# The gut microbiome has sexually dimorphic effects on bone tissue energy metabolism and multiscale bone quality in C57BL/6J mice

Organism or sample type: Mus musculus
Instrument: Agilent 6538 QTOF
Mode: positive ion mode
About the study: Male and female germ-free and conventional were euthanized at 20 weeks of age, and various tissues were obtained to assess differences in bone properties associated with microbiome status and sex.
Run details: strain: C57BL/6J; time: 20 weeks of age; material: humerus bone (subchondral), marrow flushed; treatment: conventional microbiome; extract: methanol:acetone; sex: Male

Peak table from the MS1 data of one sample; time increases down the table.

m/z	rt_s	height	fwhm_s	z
291.110	18	2.7e3	12	-
106.062	18	2.6e3	38	-
274.058	18	2.4e3	29	-
162.008	18	2.1e3	17	-
906.812	18	1.6e3	32	-
323.039	18	1.3e3	24	-
507.324	18	1.2e3	25	-
111.088	20	4.2e3	42	-
162.012	20	2.4e3	34	-
217.041	20	2.3e3	42	-
131.959	21	3.7e3	42	-
295.147	21	2.9e3	41	-
243.936	21	2.8e3	39	-
303.135	21	1.4e3	20	-
267.090	21	1.3e3	25	-
104.012	21	9.5e2	18	-
268.958	22	3.2e3	40	-
160.031	22	3.0e3	37	-
174.993	22	1.5e3	15	-
296.990	22	1.2e3	19	-
399.305	22	9.5e2	7	-
362.917	24	6.0e3	28	-
256.957	24	3.4e3	35	-
311.002	24	1.5e3	27	-
152.115	24	1.5e3	16	-
702.850	25	3.0e3	11	-
770.841	25	2.7e3	30	-
104.958	25	2.0e3	34	-
315.187	25	1.7e3	39	-
121.086	26	5.0e3	42	-
305.154	26	4.8e3	27	-
270.969	26	4.2e3	10	-
634.865	26	3.5e3	41	-
123.135	26	2.9e3	41	-
126.969	26	2.1e3	23	-
214.136	28	5.6e3	40	1
107.965	28	5.0e3	39	-
227.158	28	2.0e3	22	-
349.176	28	1.9e3	38	-
213.007	28	1.8e3	41	-
158.013	28	1.5e3	22	-
227.021	28	1.2e3	7	-
296.091	28	1.2e3	8	-
217.097	29	6.0e3	40	-
118.120	29	3.9e3	42	-
431.060	29	2.1e3	40	-
366.950	29	1.7e3	11	-
289.155	29	1.5e3	26	-
213.139	29	1.4e3	10	-
176.062	30	5.7e3	41	-
291.116	30	2.5e3	8	-
147.087	30	1.5e3	18	-
219.054	30	1.3e3	26	-
270.975	32	3.9e3	19	-
188.026	32	3.3e3	40	-
107.070	32	2.7e3	41	-
203.061	32	2.2e3	41	-
158.018	32	1.4e3	20	-
174.010	32	1.2e3	19	-
413.275	32	1.1e3	10	-
245.095	33	2.2e3	41	-
274.064	33	2.0e3	25	-
317.116	33	1.3e3	16	-
162.047	35	6.5e3	39	-
198.993	35	1.8e3	12	-
252.965	35	1.7e3	19	-
320.949	35	1.5e3	11	-
146.999	35	1.4e3	12	-
277.095	35	1.1e3	10	-
298.965	36	4.3e3	38	-
305.148	36	3.9e3	20	-
366.956	36	1.8e3	11	-
189.044	36	1.7e3	16	-
389.243	36	1.7e3	41	-
230.979	36	1.6e3	34	-
337.097	36	1.6e3	19	-
319.145	37	3.4e3	35	-
204.058	37	2.5e3	41	-
191.024	37	2.0e3	10	-
363.076	37	8.8e2	10	-
144.977	39	4.2e3	41	-
130.155	39	3.8e3	41	-
355.141	39	1.8e3	38	-
177.010	39	1.8e3	34	-
259.108	39	1.4e3	31	-
262.129	39	1.2e3	18	-
163.125	39	1.0e3	12	-
267.113	40	1.7e3	41	-
486.371	40	1.6e3	8	-
369.258	40	1.4e3	31	-
174.993	40	1.3e3	16	-
241.039	40	1.2e3	16	-
296.990	40	1.2e3	8	-
233.072	41	3.1e3	41	-
190.039	41	2.4e3	42	-
203.026	41	1.9e3	29	-
437.183	41	1.6e3	18	-
373.225	41	1.2e3	14	-
295.087	43	6.4e3	41	-
198.121	43	2.4e3	18	-
136.045	43	1.7e3	18	-
106.955	43	1.2e3	11	-
245.073	43	1.2e3	7	-
463.296	43	8.5e2	8	-
289.119	44	2.4e3	37	-
273.160	44	1.2e3	8	-
284.326	45	1.2e3	11	-
268.257	47	1.6e3	23	-
430.259	114	6.8e3	14	-
385.137	116	7.1e3	8	-
329.043	118	6.7e3	11	-
139.100	120	6.4e3	16	-
523.262	127	6.6e3	10	-
303.959	130	5.7e3	12	-
284.179	133	7.2e3	16	-
305.440	134	5.4e3	10	-
991.605	135	6.8e3	26	-
121.102	138	6.0e3	22	-
311.923	142	6.5e3	16	-
561.239	144	6.5e3	11	-
929.598	145	6.1e3	5	-
349.371	145	4.1e3	7	-
103.092	146	6.8e3	23	-
270.311	146	5.6e3	8	-
481.879	148	6.7e3	7	-
413.891	148	5.9e3	5	-
957.785	148	5.3e3	11	-
821.808	149	7.1e3	15	-
906.788	149	6.0e3	7	-
344.222	150	7.2e3	11	-
889.798	150	6.8e3	22	-
104.250	152	6.2e3	18	-
1025.768	152	4.9e3	8	-
804.819	153	7.0e3	16	-
1021.617	153	6.9e3	25	-
855.809	153	5.4e3	14	-
787.831	154	6.4e3	7	-
872.805	154	6.3e3	19	-
104.314	154	4.9e3	8	-
212.997	157	7.1e3	8	-
498.891	157	6.3e3	7	-
242.922	159	6.3e3	8	-
573.315	160	7.1e3	12	-
230.245	160	6.8e3	49	-
890.545	160	5.1e3	8	-
526.833	167	6.8e3	10	-
537.801	168	7.1e3	8	-
527.815	169	7.1e3	7	-
124.160	169	6.2e3	18	-
1037.586	169	4.9e3	5	-
539.052	169	4.8e3	8	-
147.087	172	6.3e3	53	-
595.332	172	5.6e3	7	-
160.127	179	5.7e3	20	-
104.204	183	4.1e3	19	-
104.211	187	4.0e3	19	-
130.155	189	6.2e3	41	-
503.235	189	6.0e3	11	-
243.019	190	5.6e3	8	-
567.327	193	5.5e3	14	-
116.102	194	6.2e3	31	-
294.932	194	5.2e3	22	-
582.302	197	6.1e3	23	-
671.337	197	5.3e3	18	-
567.336	197	5.2e3	10	-
498.891	198	6.4e3	26	-
174.934	199	5.1e3	14	-
198.125	199	4.7e3	16	-
692.827	201	4.6e3	16	-
770.841	201	4.6e3	16	-
336.918	202	6.7e3	18	-
131.959	202	6.3e3	23	-
164.139	202	5.9e3	18	-
446.879	202	5.9e3	19	-
854.808	202	4.5e3	14	-
650.843	202	3.9e3	10	-
556.856	203	5.9e3	18	-
718.835	203	5.9e3	14	-
609.244	203	5.3e3	8	-
786.826	203	4.5e3	5	-
540.878	205	6.8e3	20	-
106.948	205	6.2e3	25	-
176.141	205	5.8e3	19	-
572.833	205	5.6e3	7	-
560.292	205	5.3e3	12	-
472.898	205	5.3e3	14	-
352.897	205	5.1e3	12	-
838.824	206	4.9e3	14	-
488.867	206	4.7e3	12	-
172.130	209	6.2e3	18	-
135.102	209	5.1e3	18	-
107.070	210	6.2e3	26	-
106.062	210	4.8e3	75	-
617.357	210	3.7e3	5	-
266.846	212	4.5e3	12	-
138.904	212	4.3e3	8	-
196.860	213	5.6e3	7	-
120.078	213	5.4e3	12	-
258.812	213	4.6e3	7	-
272.793	214	5.5e3	8	-
